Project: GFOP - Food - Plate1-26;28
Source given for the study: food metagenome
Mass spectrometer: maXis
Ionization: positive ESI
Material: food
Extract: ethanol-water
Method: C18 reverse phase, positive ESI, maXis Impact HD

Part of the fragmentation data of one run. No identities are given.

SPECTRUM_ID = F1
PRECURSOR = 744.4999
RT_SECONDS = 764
#m/e	Relative intensity
301.2101	6
315.2305	6
489.3181	11
551.5120	7
675.5142	17
676.5260	11
725.4575	7
725.4977	13
725.8291	8
726.1658	7
741.5403	18
742.5188	13
742.5767	10
744.4962	100

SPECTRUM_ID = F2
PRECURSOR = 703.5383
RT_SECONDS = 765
#m/e	Relative intensity
335.1841	84
336.1859	16
640.5601	5
701.4092	4
701.5391	17
703.5325	100

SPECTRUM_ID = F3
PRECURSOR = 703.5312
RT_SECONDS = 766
#m/e	Relative intensity
335.1836	61
336.1876	9
577.5200	3
701.5371	29
703.5356	100

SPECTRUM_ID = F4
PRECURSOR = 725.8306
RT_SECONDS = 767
#m/e	Relative intensity
380.2482	2
438.2790	2
467.3147	3
591.5054	5
592.4953	4
685.4385	3
686.4581	2
722.4636	2
725.8310	100

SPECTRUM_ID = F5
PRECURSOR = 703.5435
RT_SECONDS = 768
#m/e	Relative intensity
135.0063	5
181.0851	5
335.1850	11
447.3122	7
523.4714	4
545.4527	6
577.5229	5
599.5009	4
701.5326	54
703.5485	100

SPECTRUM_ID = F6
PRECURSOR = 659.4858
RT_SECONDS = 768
#m/e	Relative intensity
90.9767	9
313.2771	6
591.3901	5
591.4964	100
592.5018	43
593.5088	13

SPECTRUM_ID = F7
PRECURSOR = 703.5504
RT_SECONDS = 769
#m/e	Relative intensity
313.2720	4
447.3155	6
551.5021	9
573.4934	6
577.5195	6
701.4568	4
701.5346	22
703.5465	100

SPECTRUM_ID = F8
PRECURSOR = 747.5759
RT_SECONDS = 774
#m/e	Relative intensity
197.0792	6
491.3358	14
492.3374	6
551.5093	3
573.4855	5
725.4968	3
725.8360	3
744.1607	6
744.4922	15
744.5729	6
744.8281	8
745.1622	6
745.5656	10
747.5750	100

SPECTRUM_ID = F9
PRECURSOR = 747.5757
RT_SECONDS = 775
#m/e	Relative intensity
197.0799	8
213.1123	2
491.3346	17
492.3413	5
551.4996	5
573.4921	2
744.1526	3
744.4991	5
744.5774	4
744.8334	5
745.1743	5
745.5137	3
745.5698	6
747.5745	100

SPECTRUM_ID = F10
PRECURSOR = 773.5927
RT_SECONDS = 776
#m/e	Relative intensity
184.0731	7
197.0783	5
221.0738	5
405.2662	7
491.3343	7
513.3193	4
514.3176	7
517.3496	6
551.5142	3
577.5143	5
769.5602	6
770.5616	27
771.5743	25
773.5898	100

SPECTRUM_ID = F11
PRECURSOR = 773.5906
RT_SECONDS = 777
#m/e	Relative intensity
184.0754	3
197.0809	7
221.0752	3
405.2623	8
491.3347	10
514.3225	4
517.3527	3
577.5174	3
599.4984	3
769.5472	3
770.5619	14
771.4982	3
771.5726	20
773.5927	100

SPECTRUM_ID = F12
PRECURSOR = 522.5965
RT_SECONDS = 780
#m/e	Relative intensity
270.3148	3
519.2598	3
519.3326	3
520.3672	3
520.5771	4
522.5968	100

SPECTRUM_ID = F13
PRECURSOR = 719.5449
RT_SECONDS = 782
#m/e	Relative intensity
141.0142	6
435.2718	14
436.2759	7
463.3108	5
464.3005	5
579.5348	19
580.5239	5
581.5477	5
601.5223	9
716.5524	8
717.5695	22
719.5423	100

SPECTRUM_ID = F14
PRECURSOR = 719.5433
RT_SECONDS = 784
#m/e	Relative intensity
141.0165	6
435.2715	8
436.2738	4
461.3284	7
463.3033	6
579.5388	14
580.5467	7
587.5532	7
601.5151	15
602.5251	7
603.5331	4
716.5511	7
717.5620	39
719.5466	100

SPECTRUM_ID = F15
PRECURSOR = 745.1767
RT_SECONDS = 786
#m/e	Relative intensity
184.0739	100
195.0032	8
226.9494	6
329.2397	7
603.5353	8
680.5955	10
681.5975	6
741.4819	6
741.5228	7
741.5717	9
742.4966	5
743.5724	19
745.1747	74
